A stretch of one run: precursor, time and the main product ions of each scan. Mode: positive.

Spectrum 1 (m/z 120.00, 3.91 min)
* 53.0388 44
* 55.0545 92
* 58.0289 81
* 65.0386 58
* 67.0543 54
* 79.0589 85
* 81.0771 49
* 91.0593 83
* 95.0533 53
* 100.0789 100

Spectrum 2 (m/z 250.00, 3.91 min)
* 55.0545 50
* 57.0701 75
* 65.0387 39
* 69.0699 50
* 79.0589 37
* 91.0592 59
* 91.0624 100
* 95.0897 39
* 115.0541 44
* 225.0427 53

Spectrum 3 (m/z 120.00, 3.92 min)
* 53.0388 45
* 55.0545 100
* 58.0289 84
* 65.0386 58
* 67.0543 55
* 79.0589 84
* 81.0771 49
* 91.0593 83
* 95.0533 52
* 100.0789 98

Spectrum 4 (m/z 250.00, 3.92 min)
* 55.0545 40
* 57.0701 55
* 65.0386 34
* 69.0699 35
* 81.0771 29
* 91.0592 51
* 91.0624 100
* 95.0897 33
* 115.0541 35
* 225.0426 46

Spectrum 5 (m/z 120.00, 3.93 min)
* 53.0389 42
* 55.0545 100
* 58.0289 80
* 65.0386 62
* 67.0543 52
* 79.0589 86
* 81.0771 46
* 91.0593 79
* 95.0533 49
* 100.0790 96

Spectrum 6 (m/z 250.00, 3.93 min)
* 55.0545 40
* 57.0701 59
* 65.0387 34
* 69.0699 46
* 83.0930 36
* 91.0592 54
* 91.0624 100
* 95.0898 35
* 115.0541 37
* 225.0427 45

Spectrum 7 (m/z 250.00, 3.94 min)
* 54.9377 33
* 71.9402 46
* 97.0108 19
* 104.9934 75
* 113.0344 24
* 131.9612 23
* 149.9718 100
* 167.9823 20
* 181.0284 30
* 244.0925 21

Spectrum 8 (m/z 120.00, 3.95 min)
* 54.9377 28
* 58.0289 24
* 58.0653 69
* 59.0731 53
* 60.0445 88
* 63.9286 100
* 65.9255 55
* 67.9243 39
* 100.0789 37
* 118.0860 41

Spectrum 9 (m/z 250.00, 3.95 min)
* 69.9923 62
* 91.0593 52
* 97.0108 51
* 104.9934 100
* 113.0343 75
* 128.9533 61
* 149.9717 52
* 181.0283 69
* 200.0662 49
* 244.0923 65

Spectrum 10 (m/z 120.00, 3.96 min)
* 55.0544 23
* 58.0289 31
* 58.0653 69
* 59.0731 60
* 60.0445 100
* 63.9286 65
* 65.9255 37
* 67.9243 27
* 100.0789 53
* 118.0860 42

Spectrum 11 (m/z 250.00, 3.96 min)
* 69.9923 69
* 91.0593 64
* 97.0108 56
* 104.9934 100
* 113.0343 87
* 128.9532 69
* 180.0444 62
* 181.0284 77
* 200.0662 54
* 244.0923 77

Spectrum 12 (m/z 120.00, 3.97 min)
* 55.0545 22
* 58.0289 32
* 58.0653 63
* 59.0731 50
* 60.0445 100
* 63.9286 44
* 65.9255 24
* 67.9243 18
* 100.0789 55
* 118.0861 37

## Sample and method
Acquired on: Q Exactive HF-X
This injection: run type: blank
Study: MCOH LC-Orbitrap HRMS ESI+ WSOC Dataset
